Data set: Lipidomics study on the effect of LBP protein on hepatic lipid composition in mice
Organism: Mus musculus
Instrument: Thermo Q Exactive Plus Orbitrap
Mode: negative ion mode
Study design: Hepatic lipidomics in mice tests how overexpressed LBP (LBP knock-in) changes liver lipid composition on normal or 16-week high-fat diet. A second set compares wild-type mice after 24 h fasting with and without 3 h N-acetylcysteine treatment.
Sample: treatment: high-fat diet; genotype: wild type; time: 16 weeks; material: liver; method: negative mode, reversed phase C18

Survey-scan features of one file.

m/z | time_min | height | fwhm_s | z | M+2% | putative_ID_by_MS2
224.8015 | 3.01 | 1.4e6 | 19 | - | - |
231.9296 | 3.01 | 1.3e6 | 9 | - | - |
235.9241 | 3.01 | 1.2e6 | 9 | - | - |
249.9761 | 3.01 | 1.2e6 | 9 | - | - |
206.7871 | 3.01 | 1.1e6 | 8 | - | - |
215.8665 | 3.01 | 1.1e6 | 9 | - | - |
226.7992 | 3.01 | 9.9e5 | 19 | - | - |
262.7668 | 3.01 | 9.8e5 | 8 | - | - |
225.8953 | 3.01 | 9.6e5 | 6 | - | - |
239.9474 | 3.01 | 8.4e5 | 6 | - | - |
260.7698 | 3.01 | 7.6e5 | 8 | - | - |
204.7896 | 3.01 | 7.5e5 | 12 | - | - |
214.7812 | 3.01 | 6.6e5 | 12 | - | - |
216.7785 | 3.01 | 5.7e5 | 8 | - | - |
264.7645 | 3.01 | 5.5e5 | 8 | - | - |
262.8044 | 3.01 | 5.3e5 | 12 | - | - |
208.7844 | 3.01 | 5.1e5 | 8 | - | - |
390.8676 | 3.01 | 4.5e5 | 8 | - | - |
265.1460 | 3.08 | 1.2e6 | 19 | 1 | - |
480.3062 | 3.11 | 2.6e7 | 11 | 1 | 4 |
548.2934 | 3.13 | 2.8e6 | 9 | 1 | 6 |
616.2811 | 3.13 | 1.0e6 | 8 | 1 | - |
610.2641 | 3.13 | 6.2e5 | 9 | 1 | - |
678.2510 | 3.13 | 4.8e5 | 9 | 1 | - |
684.2679 | 3.13 | 4.6e5 | 9 | 1 | - |
303.2308 | 3.28 | 5.2e5 | 13 | - | - |
465.3012 | 4.19 | 7.4e6 | 11 | 1 | 4 |
533.2884 | 4.19 | 1.1e6 | 11 | 1 | 5 |
310.9288 | 4.40 | 5.4e5 | 263 | 1 | - |
378.9157 | 4.64 | 7.1e5 | 263 | - | - |
242.9416 | 4.87 | 6.8e5 | 287 | 1 | - |
304.9121 | 4.87 | 5.3e5 | 117 | - | - |
336.8564 | 5.10 | 1.1e7 | 8 | - | - |
206.9708 | 5.10 | 5.2e6 | 5 | - | - |
235.9242 | 5.10 | 3.3e6 | 5 | - | - |
249.9762 | 5.10 | 3.3e6 | 5 | - | - |
307.8538 | 5.10 | 1.6e6 | 7 | - | - |
472.8303 | 5.10 | 9.0e5 | 5 | - | - |
320.8840 | 5.10 | 7.6e5 | 5 | 1 | - |
225.8954 | 5.10 | 5.9e5 | 11 | - | - |
221.0228 | 5.10 | 5.9e5 | 5 | - | - |
262.8046 | 5.10 | 5.0e5 | 7 | - | - |
923.5009 | 5.28 | 6.2e5 | 16 | 1 | 18 | *OCC(O)COP(=O)(O)OCC(O)COP(=O)(O)OCC(O)CO* with * = 2 chains, 36:4 in total, C45H82O15P2 [M-H]-
635.3620 | 5.57 | 5.4e5 | 7 | 1 | - |
316.7368 | 5.59 | 1.5e6 | 189 | - | - |
318.7349 | 5.59 | 6.7e5 | 89 | - | - |
865.4978 | 5.95 | 6.5e5 | 8 | 1 | 18 |
605.4026 | 6.13 | 5.2e5 | 8 | 1 | - |
394.8880 | 6.15 | 7.7e5 | 308 | - | - |
841.4978 | 6.20 | 5.1e5 | 8 | 1 | 16 | PG 42:10, C48H75O10P [M-H]-
446.9028 | 6.31 | 4.8e5 | 263 | 1 | - |
817.4982 | 6.38 | 9.5e5 | 8 | 1 | 18 | PG 40:8, C46H75O10P [M-H]-
604.4586 | 6.53 | 5.4e5 | 8 | 1 | - |
764.5461 | 6.56 | 7.2e5 | 7 | 1 | 15 |
793.4983 | 6.65 | 4.7e5 | 7 | 1 | 14 | C44H74O10P-
867.5133 | 6.67 | 6.0e5 | 7 | 1 | 12 | C50H77O10P [M-H]-
616.4582 | 6.78 | 4.6e5 | 8 | 1 | - |
574.4477 | 6.80 | 2.7e6 | 7 | 1 | 7 |
618.4737 | 6.98 | 1.5e6 | 7 | 1 | 9 | C34H68NO6S-
384.9327 | 7.03 | 4.8e5 | 164 | - | - |
248.9586 | 7.05 | 6.5e5 | 214 | - | - |
249.9762 | 7.16 | 2.0e6 | 5 | - | - |
235.9242 | 7.16 | 1.8e6 | 5 | - | - |
239.9475 | 7.16 | 7.0e5 | 8 | - | - |
225.8954 | 7.16 | 6.7e5 | 11 | - | - |
819.5137 | 7.23 | 2.1e6 | 7 | 1 | 16 |
316.9455 | 7.32 | 6.5e5 | 210 | - | - |
1370.7716 | 7.37 | 5.0e5 | 7 | 1 | 28 |
822.5256 | 7.50 | 6.8e5 | 8 | 1 | - | PC 36:6, C44H76NO8P [M+HCOO]-
795.5139 | 7.53 | 1.3e6 | 7 | 1 | 12 | PG 38:5, C44H77O10P [M-H]-
769.4980 | 7.55 | 5.4e5 | 7 | 1 | - | PG 36:4, C42H75O10P [M-H]-
588.4632 | 7.57 | 3.7e6 | 7 | 1 | 7 |
881.5135 | 7.60 | 2.3e6 | 7 | 1 | 17 | PI 38:6, C47H79O13P [M-H]-
898.5552 | 7.62 | 3.0e6 | 7 | 1 | 18 | PC 42:10, C50H80NO8P [M+HCOO]-
848.5399 | 7.64 | 1.4e6 | 11 | 1 | 19 | PC 38:7, C46H78NO8P [M+HCOO]-
966.5425 | 7.64 | 7.0e5 | 7 | 1 | 19 |
771.5136 | 7.69 | 2.2e6 | 7 | 1 | 12 |
632.4894 | 7.73 | 7.3e5 | 7 | 1 | - |
806.4933 | 7.75 | 4.4e6 | 8 | 1 | 15 | PS 38:6, C44H74NO10P [M-H]-
828.4751 | 7.75 | 9.4e5 | 8 | 1 | 15 |
896.4622 | 7.75 | 6.1e5 | 10 | 1 | 16 |
798.5252 | 7.82 | 8.2e5 | 7 | 1 | 15 | PC 34:4, C42H76NO8P [M+HCOO]-
857.5131 | 7.90 | 4.4e7 | 6 | 1 | 15 |
925.5007 | 7.90 | 4.8e6 | 6 | 1 | 17 |
993.4879 | 7.90 | 2.0e6 | 7 | 1 | 19 |
1061.4749 | 7.90 | 7.8e5 | 7 | 1 | 20 |
214.3783 | 7.90 | 5.2e5 | 6 | - | - |
1055.4589 | 7.90 | 4.8e5 | 6 | 1 | - |
987.4715 | 7.90 | 4.7e5 | 7 | 1 | - |
265.1459 | 7.92 | 7.3e5 | 94 | 1 | - |
810.5032 | 7.92 | 7.3e5 | 7 | 1 | - | PE 42:10, C47H74NO8P [M-H]-
874.5550 | 7.94 | 5.4e6 | 10 | 1 | 17 |
942.5420 | 7.94 | 1.0e6 | 10 | 1 | 21 |
824.5400 | 7.96 | 3.2e6 | 8 | 1 | 13 | PC 36:5, C44H78NO8P [M+HCOO]-
760.4876 | 7.96 | 1.7e6 | 8 | 1 | 11 | C43H72NO8P [M-H]-
821.5290 | 7.96 | 1.3e6 | 7 | 1 | - | PG 40:6, C46H79O10P [M-H]-
1010.5296 | 7.96 | 5.1e5 | 11 | 1 | - |
892.5262 | 7.99 | 6.2e5 | 8 | 1 | 24 | C46H80NNaO12P-
883.5287 | 8.01 | 1.8e7 | 7 | 1 | 16 |
848.5396 | 8.01 | 2.3e6 | 7 | 1 | - | PC 38:7, C46H78NO8P [M+HCOO]-
951.5166 | 8.01 | 2.1e6 | 7 | 1 | 16 |
1019.5039 | 8.01 | 8.4e5 | 7 | 1 | 22 |
916.5273 | 8.01 | 4.9e5 | 7 | 1 | - |
774.5244 | 8.03 | 1.2e6 | 7 | 1 | 12 | PC 32:2, C40H76NO8P [M+HCOO]-
833.5137 | 8.06 | 1.0e7 | 7 | 1 | 14 |
782.4932 | 8.06 | 4.9e6 | 8 | 1 | 14 | PS 36:4, C42H74NO10P [M-H]-
901.5006 | 8.06 | 1.4e6 | 7 | 1 | - | C44H79NaO15P-
804.4750 | 8.06 | 8.8e5 | 8 | 1 | - |
872.4618 | 8.06 | 6.0e5 | 8 | 1 | 18 |
969.4881 | 8.06 | 5.1e5 | 7 | 1 | 20 |
836.5398 | 8.10 | 5.7e5 | 6 | 1 | - |
808.5086 | 8.15 | 6.3e5 | 11 | 1 | 15 | PS 38:5, C44H76NO10P [M-H]-
800.5401 | 8.17 | 3.6e6 | 12 | 1 | 15 | PC 34:3, C42H78NO8P [M+HCOO]-
859.5290 | 8.17 | 3.2e6 | 8 | 1 | 19 |
868.5262 | 8.17 | 8.1e5 | 12 | 1 | 17 |
769.4978 | 8.17 | 4.6e5 | 6 | 1 | - | PG 36:4, C42H75O10P [M-H]-
850.5550 | 8.22 | 2.4e7 | 7 | 1 | 15 | PC 38:6, C46H80NO8P [M+HCOO]-
918.5424 | 8.22 | 4.2e6 | 7 | 1 | 15 |
786.5032 | 8.22 | 2.1e6 | 8 | 1 | 17 |
986.5298 | 8.22 | 1.6e6 | 8 | 1 | 18 |
733.5460 | 8.22 | 1.2e6 | 7 | 1 | - |
1054.5173 | 8.22 | 7.2e5 | 7 | 1 | 20 |
840.5266 | 8.22 | 6.2e5 | 7 | 1 | 37 | C46H80ClNO8P-
824.5403 | 8.24 | 3.2e6 | 7 | 1 | - | PC 36:5, C44H78NO8P [M+HCOO]-
892.5271 | 8.24 | 6.2e5 | 11 | 1 | - |
736.4879 | 8.29 | 3.0e6 | 6 | 1 | 11 |
804.4749 | 8.29 | 6.9e5 | 7 | 1 | - |
318.7347 | 8.31 | 5.3e5 | 10 | - | - |
823.5446 | 8.31 | 4.5e5 | 7 | - | - |
760.4874 | 8.33 | 2.1e6 | 7 | 1 | 15 | C43H72NO8P [M-H]-
602.4787 | 8.33 | 1.2e6 | 7 | 1 | 8 |
828.4747 | 8.33 | 4.9e5 | 7 | 1 | - |
859.5285 | 8.35 | 4.3e6 | 7 | 1 | 15 |
745.4981 | 8.35 | 4.0e6 | 6 | 1 | 13 |
813.4849 | 8.35 | 7.1e5 | 6 | 1 | - |
927.5162 | 8.35 | 6.3e5 | 7 | 1 | 12 |
694.4250 | 8.35 | 5.0e5 | 7 | 1 | - | C34H65NO11P-
826.5549 | 8.40 | 1.1e7 | 7 | 1 | 14 |
894.5417 | 8.40 | 2.3e6 | 7 | 1 | 13 |
962.5291 | 8.40 | 1.0e6 | 7 | 1 | 18 |
812.5410 | 8.45 | 7.5e5 | 7 | 1 | - |
771.5130 | 8.45 | 4.5e5 | 7 | 1 | - |
871.5289 | 8.47 | 2.8e6 | 6 | 1 | 15 |
885.5452 | 8.47 | 1.1e6 | 7 | 1 | 17 | PI 38:4, C47H83O13P [M-H]-
316.7365 | 8.47 | 1.0e6 | 24 | - | - |
876.5707 | 8.50 | 1.6e6 | 7 | 1 | 17 | PC 40:7, C48H82NO8P [M+HCOO]-
712.4878 | 8.50 | 8.4e5 | 7 | 1 | 10 | PE 34:3, C39H72NO8P [M-H]-
762.5032 | 8.52 | 5.1e6 | 7 | 1 | 13 |
830.4905 | 8.52 | 1.3e6 | 7 | 1 | 17 |
898.4772 | 8.52 | 6.3e5 | 7 | 1 | 14 |
773.5290 | 8.54 | 3.0e6 | 5 | 1 | 12 |
736.4878 | 8.56 | 8.0e5 | 7 | 1 | - |
800.5397 | 8.61 | 8.4e6 | 6 | 1 | 14 | PC 34:3, C42H78NO8P [M+HCOO]-
868.5261 | 8.61 | 1.9e6 | 7 | 1 | 12 |
936.5139 | 8.61 | 8.5e5 | 7 | 1 | 17 |
815.5257 | 8.61 | 7.5e5 | 7 | 1 | 28 |
788.5401 | 8.63 | 1.1e6 | 6 | 1 | - | PC 33:2, C41H78NO8P [M+HCOO]-
986.5298 | 8.66 | 2.1e6 | 13 | 1 | - |
980.5124 | 8.68 | 7.5e5 | 10 | 1 | 22 |
996.4843 | 8.68 | 5.2e5 | 10 | 1 | 34 |
850.5548 | 8.71 | 1.4e8 | 7 | 1 | 16 | PC 38:6, C46H80NO8P [M+HCOO]-
1656.1109 | 8.71 | 3.0e6 | 6 | 1 | 49 |
212.6387 | 8.71 | 1.6e6 | 7 | 2 | - |
212.8895 | 8.71 | 8.4e5 | 7 | - | - |
212.6452 | 8.71 | 7.4e5 | 7 | 2 | - |
1724.0949 | 8.71 | 7.4e5 | 7 | 1 | 39 |
918.5424 | 8.73 | 7.6e6 | 10 | 1 | 19 | C48H82NNaO12P-
909.5456 | 8.73 | 3.3e6 | 7 | 1 | 20 | PI 40:6, C49H83O13P [M-H]-
738.5034 | 8.73 | 1.1e6 | 7 | 1 | - | PE 36:4, C41H74NO8P [M-H]-
840.5267 | 8.73 | 9.5e5 | 10 | 1 | 45 |
790.5353 | 8.73 | 7.1e5 | 8 | 1 | - | C45H77NO8P-
902.5175 | 8.75 | 5.0e5 | 10 | - | - |
1054.5158 | 8.77 | 4.9e5 | 8 | - | - |
876.5705 | 8.82 | 2.0e7 | 7 | 1 | 17 | PC 40:7, C48H82NO8P [M+HCOO]-
944.5581 | 8.82 | 3.2e6 | 7 | 1 | 16 | C50H84NNaO12P-
1012.5458 | 8.82 | 9.0e5 | 6 | 1 | - |
747.5613 | 8.84 | 2.1e7 | 7 | 1 | 11 |
815.5486 | 8.84 | 3.5e6 | 7 | 1 | 15 |
883.5348 | 8.84 | 1.2e6 | 8 | 1 | - |
265.1459 | 8.87 | 1.8e6 | 10 | 1 | - |
737.5324 | 8.87 | 9.5e5 | 7 | 1 | - |
505.3473 | 8.87 | 5.6e5 | 6 | - | - |
616.4945 | 8.87 | 5.6e5 | 6 | 1 | - |
750.5021 | 8.87 | 4.5e5 | 6 | - | - | C42H74NO8P [M-H]-
834.5242 | 8.89 | 1.8e7 | 8 | 1 | 18 | PS 40:6, C46H78NO10P [M-H]-
856.5056 | 8.91 | 3.0e6 | 8 | 1 | 19 | C46H76NNaO10P-
924.4935 | 8.91 | 1.8e6 | 7 | 1 | 18 |
992.4808 | 8.91 | 7.1e5 | 7 | 1 | 21 |
902.5114 | 8.91 | 6.3e5 | 7 | - | - | C47H78NNaO12P-
790.5343 | 8.91 | 5.3e5 | 7 | 1 | - |
712.4881 | 8.91 | 4.5e5 | 8 | 1 | - | PE 34:3, C39H72NO8P [M-H]-
316.7366 | 8.94 | 8.5e5 | 14 | - | - |
903.5162 | 8.94 | 5.8e5 | 7 | 1 | - |
898.4773 | 8.96 | 8.2e5 | 4 | - | - |
776.5402 | 8.98 | 5.4e6 | 6 | 1 | 13 |
953.5320 | 8.98 | 3.0e6 | 11 | 1 | 17 |
830.4907 | 8.98 | 2.9e6 | 7 | 1 | - |
885.5440 | 9.03 | 2.6e8 | 7 | 1 | 16 |
826.5554 | 9.03 | 1.2e8 | 7 | 1 | 14 |
762.5030 | 9.03 | 7.4e7 | 8 | 1 | 14 |
221.3860 | 9.03 | 3.1e6 | 7 | 2 | - |
1544.0586 | 9.03 | 1.8e6 | 6 | 1 | 53 |
221.6368 | 9.03 | 1.6e6 | 7 | - | - |
206.6387 | 9.03 | 1.4e6 | 7 | - | - |
221.3929 | 9.03 | 1.3e6 | 7 | - | - |
1649.0528 | 9.03 | 1.0e6 | 7 | 1 | - |
206.8896 | 9.03 | 7.6e5 | 7 | - | - |
221.6436 | 9.03 | 6.8e5 | 7 | - | - |
1772.0933 | 9.03 | 6.6e5 | 6 | 1 | - |
206.6448 | 9.03 | 6.5e5 | 10 | - | - |
301.5453 | 9.03 | 6.4e5 | 23 | - | - |
1667.0995 | 9.05 | 2.0e6 | 7 | 1 | 58 |
1608.1104 | 9.05 | 1.4e6 | 7 | 1 | 47 |
894.5419 | 9.08 | 3.1e6 | 11 | 1 | - |
301.5418 | 9.08 | 1.4e6 | 10 | - | - |
911.5603 | 9.08 | 1.4e6 | 5 | - | - | PI 40:5, C49H85O13P [M-H]-
231.9296 | 9.08 | 1.2e6 | 22 | - | - |
864.5698 | 9.12 | 6.0e5 | 5 | - | - | PC 39:6, C47H82NO8P [M+HCOO]-
788.5188 | 9.14 | 3.9e7 | 7 | 1 | 13 |
852.5706 | 9.14 | 3.8e7 | 7 | 1 | 15 | PC 38:5, C46H82NO8P [M+HCOO]-
920.5583 | 9.14 | 3.3e6 | 5 | 1 | - | C48H84NNaO12P-
856.5057 | 9.14 | 3.0e6 | 5 | 1 | - |
988.5447 | 9.14 | 7.0e5 | 5 | - | - |
747.5136 | 9.19 | 1.0e7 | 8 | 1 | 11 |
861.5445 | 9.19 | 9.3e6 | 7 | 1 | 16 |
878.5120 | 9.19 | 5.5e5 | 7 | - | - |
810.5239 | 9.21 | 2.6e7 | 10 | 1 | 14 |
1568.0802 | 9.21 | 7.7e5 | 6 | 1 | - |
802.5555 | 9.23 | 1.7e8 | 7 | 1 | 13 |
1560.1113 | 9.23 | 3.9e6 | 6 | 1 | 49 |
200.6387 | 9.23 | 1.9e6 | 7 | 2 | - |
200.8895 | 9.23 | 9.0e5 | 7 | - | - |
742.5334 | 9.23 | 8.9e5 | 7 | 1 | - |
200.6447 | 9.23 | 8.8e5 | 7 | 2 | - |
803.6471 | 9.23 | 4.9e5 | 7 | - | - |
803.4705 | 9.23 | 4.7e5 | 7 | - | - |
870.5423 | 9.26 | 7.1e6 | 10 | 1 | 15 |
932.5134 | 9.26 | 6.8e5 | 8 | 1 | - |
1628.0996 | 9.26 | 6.1e5 | 7 | 1 | - |
938.5308 | 9.28 | 1.4e6 | 11 | 1 | 14 |
792.5261 | 9.28 | 1.0e6 | 10 | 1 | 78 |
864.5711 | 9.31 | 1.8e6 | 6 | 1 | - | PC 39:6, C47H82NO8P [M+HCOO]-
749.5764 | 9.31 | 9.9e5 | 6 | 1 | - | SM 34:0;O2, C39H81N2O6P [M+HCOO]-
797.5295 | 9.31 | 6.1e5 | 6 | - | - | PG 38:4, C44H79O10P [M-H]-
828.5710 | 9.33 | 2.4e7 | 7 | 1 | 15 |
896.5577 | 9.33 | 2.8e6 | 7 | 1 | 16 |
744.5590 | 9.33 | 1.4e6 | 6 | 1 | - | C41H78NO10-
964.5455 | 9.33 | 6.0e5 | 7 | 1 | - |
688.4879 | 9.33 | 5.1e5 | 7 | - | - |
1522.0737 | 9.35 | 5.9e5 | 4 | 1 | 36 |
738.5033 | 9.37 | 9.4e7 | 6 | 1 | 12 |
806.4906 | 9.37 | 7.9e6 | 7 | 1 | 12 | C42H74NNaO10P-
874.4775 | 9.37 | 2.0e6 | 7 | 1 | 17 |
1478.0122 | 9.37 | 1.1e6 | 6 | 1 | 55 | C82H147N2O16P2-
868.4605 | 9.37 | 7.1e5 | 7 | 1 | - |
884.4301 | 9.37 | 5.4e5 | 6 | 1 | - |
942.4649 | 9.37 | 4.5e5 | 7 | 1 | - |
786.5239 | 9.40 | 1.2e6 | 10 | 1 | - | PS 36:2, C42H78NO10P [M-H]-
316.7366 | 9.42 | 9.2e5 | 8 | - | - |
318.7349 | 9.42 | 4.6e5 | 10 | - | - |
900.4931 | 9.44 | 2.2e6 | 7 | 1 | 15 |
968.4809 | 9.44 | 6.2e5 | 7 | 1 | - |
822.4734 | 9.44 | 4.6e5 | 10 | 1 | 41 |
764.5186 | 9.46 | 7.8e7 | 7 | 1 | 13 |
832.5061 | 9.46 | 7.7e6 | 7 | 1 | - |
840.5712 | 9.46 | 1.1e6 | 7 | 1 | - |
1530.0433 | 9.46 | 8.6e5 | 5 | 1 | - |
894.4755 | 9.46 | 7.3e5 | 7 | 1 | 15 |
910.4475 | 9.46 | 5.4e5 | 7 | 1 | - |
1552.0238 | 9.46 | 4.6e5 | 5 | 1 | - |
887.5600 | 9.49 | 2.5e7 | 7 | 1 | 17 |
773.5289 | 9.49 | 4.1e6 | 7 | 1 | 15 | PG 36:2, C42H79O10P [M-H]-
911.5606 | 9.49 | 2.0e6 | 7 | 1 | 14 | PI 40:5, C49H85O13P [M-H]-
852.5707 | 9.51 | 1.2e7 | 7 | 1 | - | PC 38:5, C46H82NO8P [M+HCOO]-
920.5581 | 9.51 | 1.3e6 | 8 | 1 | - | C48H84NNaO12P-
955.5486 | 9.51 | 1.1e6 | 7 | 1 | 22 |
790.5317 | 9.51 | 5.7e5 | 6 | - | - |
828.5711 | 9.53 | 4.1e7 | 7 | 1 | 14 |
207.1426 | 9.53 | 4.6e5 | 7 | - | - |
896.5580 | 9.56 | 5.0e6 | 7 | 1 | 15 |
964.5456 | 9.56 | 1.4e6 | 8 | 1 | 18 |
818.5431 | 9.56 | 6.4e5 | 7 | 1 | 37 |
714.5034 | 9.58 | 2.8e7 | 6 | 1 | 10 |
746.5087 | 9.58 | 4.3e6 | 6 | 1 | 12 |
782.4906 | 9.58 | 3.8e6 | 6 | 1 | 10 |
790.5592 | 9.58 | 1.2e6 | 7 | 1 | - |
850.4778 | 9.58 | 1.1e6 | 7 | 1 | - |
814.4961 | 9.58 | 4.5e5 | 7 | 1 | - |
899.5605 | 9.60 | 2.0e6 | 6 | 1 | 17 | PI 39:4, C48H85O13P [M-H]-
878.5863 | 9.60 | 1.3e6 | 7 | 1 | 17 | PC 40:6, C48H84NO8P [M+HCOO]-
854.5864 | 9.63 | 5.3e6 | 7 | 1 | 14 | PC 38:4, C46H84NO8P [M+HCOO]-
776.5187 | 9.63 | 1.9e6 | 6 | 1 | 13 | PE 39:6, C44H76NO8P [M-H]-
908.5582 | 9.63 | 6.3e5 | 7 | 1 | 15 |
840.5710 | 9.65 | 3.6e6 | 7 | 1 | 15 |
1426.8335 | 9.65 | 1.8e6 | 7 | 1 | 34 |
836.5393 | 9.65 | 1.3e6 | 10 | 1 | 16 | PS 40:5, C46H80NO10P [M-H]-
922.5734 | 9.65 | 8.2e5 | 8 | 1 | 18 | C48H86NNaO12P-
740.5191 | 9.67 | 2.6e7 | 6 | 1 | 12 |
808.5065 | 9.67 | 4.5e6 | 7 | 1 | - | C42H76NNaO10P-
876.4932 | 9.67 | 1.6e6 | 7 | 1 | 15 |
772.5238 | 9.67 | 9.4e5 | 7 | - | - |
265.1460 | 9.67 | 8.2e5 | 21 | - | - |
812.5391 | 9.70 | 1.3e6 | 11 | 1 | 11 |
944.4806 | 9.70 | 6.2e5 | 7 | 1 | 19 |
568.4913 | 9.72 | 6.4e5 | 7 | 1 | - | C34H66NO5-
650.3979 | 9.72 | 4.6e5 | 6 | 1 | - |
812.5775 | 9.76 | 8.6e5 | 7 | 1 | 13 | C44H82NO7P [M+HCOO]-
248.9587 | 9.76 | 5.0e5 | 12 | - | - |
316.9455 | 9.76 | 4.8e5 | 11 | - | - |
832.5066 | 9.81 | 2.6e6 | 7 | 1 | - |
913.5764 | 9.81 | 2.2e6 | 7 | 1 | 18 | PI 40:4, C49H87O13P [M-H]-
838.5917 | 9.81 | 1.3e6 | 7 | 1 | - |
900.4933 | 9.81 | 9.5e5 | 7 | 1 | - |
316.7367 | 9.81 | 9.0e5 | 15 | - | - |
318.7348 | 9.81 | 4.9e5 | 12 | - | - |
764.5190 | 9.83 | 1.3e7 | 7 | 1 | - |
816.5717 | 9.83 | 3.1e6 | 5 | 1 | 15 | PC 35:2, C43H82NO8P [M+HCOO]-
884.5585 | 9.83 | 5.0e5 | 7 | - | - |
887.5600 | 9.86 | 6.3e6 | 7 | 1 | 16 |
955.5484 | 9.86 | 6.4e5 | 7 | 1 | 15 |
878.5862 | 9.88 | 5.4e7 | 7 | 1 | 17 | PC 40:6, C48H84NO8P [M+HCOO]-
946.5739 | 9.88 | 6.9e6 | 8 | 1 | 17 | C50H86NNaO12P-
854.5867 | 9.88 | 2.7e6 | 8 | 1 | 17 | PC 38:4, C46H84NO8P [M+HCOO]-
1014.5614 | 9.88 | 1.7e6 | 10 | 1 | 23 |
1712.1729 | 9.88 | 6.3e5 | 6 | - | - |
219.6466 | 9.88 | 6.2e5 | 7 | 2 | - |
868.5582 | 9.90 | 8.7e5 | 8 | 1 | - |
904.6014 | 9.90 | 5.9e5 | 7 | 1 | 15 |
1008.5447 | 9.90 | 5.7e5 | 7 | 1 | 13 |
790.5347 | 9.92 | 2.4e6 | 7 | 1 | 14 |
1082.5476 | 9.92 | 6.4e5 | 10 | 1 | 20 |
722.5087 | 9.95 | 9.2e6 | 7 | 1 | 11 | C41H73NO7P-
790.4954 | 9.95 | 1.4e6 | 6 | 1 | 13 |
858.4820 | 9.95 | 5.4e5 | 7 | 1 | - |
752.5191 | 9.97 | 3.9e6 | 6 | 1 | 10 |
766.5344 | 9.97 | 3.2e6 | 7 | 1 | 11 |
834.5227 | 9.97 | 7.6e5 | 8 | 1 | - |
820.5070 | 9.97 | 7.6e5 | 6 | 1 | - |
748.5242 | 9.99 | 2.1e6 | 8 | 1 | 12 | C43H75NO7P-
316.7367 | 9.99 | 8.1e5 | 7 | - | - |
816.5114 | 9.99 | 4.5e5 | 8 | 1 | - |
248.9586 | 9.99 | 4.5e5 | 11 | - | - |
838.5553 | 10.02 | 1.2e6 | 10 | 1 | 18 |
778.5558 | 10.06 | 2.4e7 | 5 | 1 | 13 |
846.5429 | 10.06 | 4.7e6 | 5 | 1 | 14 |
914.5302 | 10.06 | 1.8e6 | 7 | 1 | 14 |
982.5172 | 10.06 | 7.7e5 | 5 | 1 | 16 |
768.5272 | 10.06 | 6.5e5 | 5 | 1 | - |
256.9531 | 10.06 | 5.5e5 | 40 | - | - |
863.5625 | 10.08 | 1.4e6 | 7 | 1 | 13 | PI 36:1, C45H85O13P [M-H]-
775.5927 | 10.11 | 4.3e6 | 7 | 1 | 12 | C42H84N2O8P-
843.5814 | 10.11 | 9.0e5 | 7 | 1 | - | C43H85N2NaO10P-
1008.5329 | 10.11 | 5.8e5 | 5 | 1 | - |
872.5580 | 10.13 | 9.2e6 | 7 | 1 | 15 |
940.5455 | 10.13 | 1.9e6 | 7 | 1 | 18 |
794.5427 | 10.13 | 1.2e6 | 7 | 1 | 39 |
934.5280 | 10.13 | 7.6e5 | 7 | 1 | - |
842.5870 | 10.13 | 4.6e5 | 7 | - | - | PC 37:3, C45H84NO8P [M+HCOO]-
950.5011 | 10.13 | 4.6e5 | 7 | 1 | - |
804.5708 | 10.15 | 1.4e8 | 7 | 1 | 14 |
1564.1425 | 10.15 | 3.0e6 | 6 | 1 | 48 |
913.5755 | 10.15 | 1.3e6 | 7 | 1 | - | PI 40:4, C49H87O13P [M-H]-
201.3934 | 10.15 | 7.5e5 | 7 | - | - |
1633.1329 | 10.15 | 5.7e5 | 6 | - | - |
201.1426 | 10.18 | 1.6e6 | 7 | 2 | - |
744.5504 | 10.18 | 7.4e5 | 7 | 1 | - |
201.1485 | 10.18 | 7.4e5 | 7 | - | - |
728.5195 | 10.18 | 6.9e5 | 6 | 1 | - | PE 35:2, C40H76NO8P [M-H]-
1614.1587 | 10.20 | 1.7e6 | 6 | 1 | 52 |
1550.1048 | 10.20 | 6.3e5 | 6 | 1 | - |
854.5862 | 10.23 | 1.2e8 | 7 | 1 | 15 | PC 38:4, C46H84NO8P [M+HCOO]-
790.5346 | 10.23 | 5.6e7 | 7 | 1 | 15 | C45H77NO8P-
213.6465 | 10.23 | 1.4e6 | 7 | 2 | - |
1600.1200 | 10.23 | 1.0e6 | 6 | 1 | 58 |
213.8973 | 10.23 | 7.1e5 | 7 | - | - |
213.6531 | 10.23 | 6.3e5 | 7 | - | - |
880.6017 | 10.25 | 2.3e6 | 7 | 1 | 19 |
858.5213 | 10.25 | 1.7e6 | 11 | 1 | 15 |
1664.1741 | 10.25 | 1.6e6 | 7 | 1 | 65 |
816.5494 | 10.25 | 9.0e5 | 7 | 1 | 16 | PE 42:7, C47H80NO8P [M-H]-
922.5739 | 10.27 | 5.6e6 | 10 | 1 | 19 | C48H86NNaO12P-
844.5583 | 10.27 | 6.5e5 | 10 | 1 | 43 |
984.5450 | 10.27 | 4.7e5 | 8 | 1 | - |
990.5612 | 10.29 | 1.4e6 | 8 | 1 | 17 |
788.5407 | 10.29 | 9.1e5 | 10 | 1 | - |
1472.8749 | 10.29 | 6.5e5 | 5 | 1 | 29 |
775.5453 | 10.32 | 4.7e5 | 8 | 1 | 17 | PG 36:1, C42H81O10P [M-H]-
572.4782 | 10.34 | 2.7e6 | 6 | 1 | - |
664.4135 | 10.34 | 2.5e6 | 6 | - | - |
599.4973 | 10.34 | 9.1e5 | 6 | - | - |
256.9530 | 10.34 | 5.0e5 | 16 | - | - |
582.5068 | 10.36 | 1.2e7 | 7 | 1 | 7 | C35H68NO5-
967.5649 | 10.39 | 1.2e6 | 11 | - | - |
748.5236 | 10.39 | 9.8e5 | 7 | 1 | - | C43H76NO7P [M-H]-
1034.5475 | 10.39 | 6.2e5 | 12 | - | - |
888.5440 | 10.39 | 5.2e5 | 11 | - | - |
830.5866 | 10.43 | 1.1e8 | 8 | 1 | 15 | PC 36:2, C44H84NO8P [M+HCOO]-
898.5738 | 10.43 | 9.1e6 | 8 | 1 | 15 | C46H86NNaO12P-
1616.1733 | 10.43 | 2.3e6 | 6 | 1 | 58 |
207.6465 | 10.43 | 1.3e6 | 8 | 2 | - |
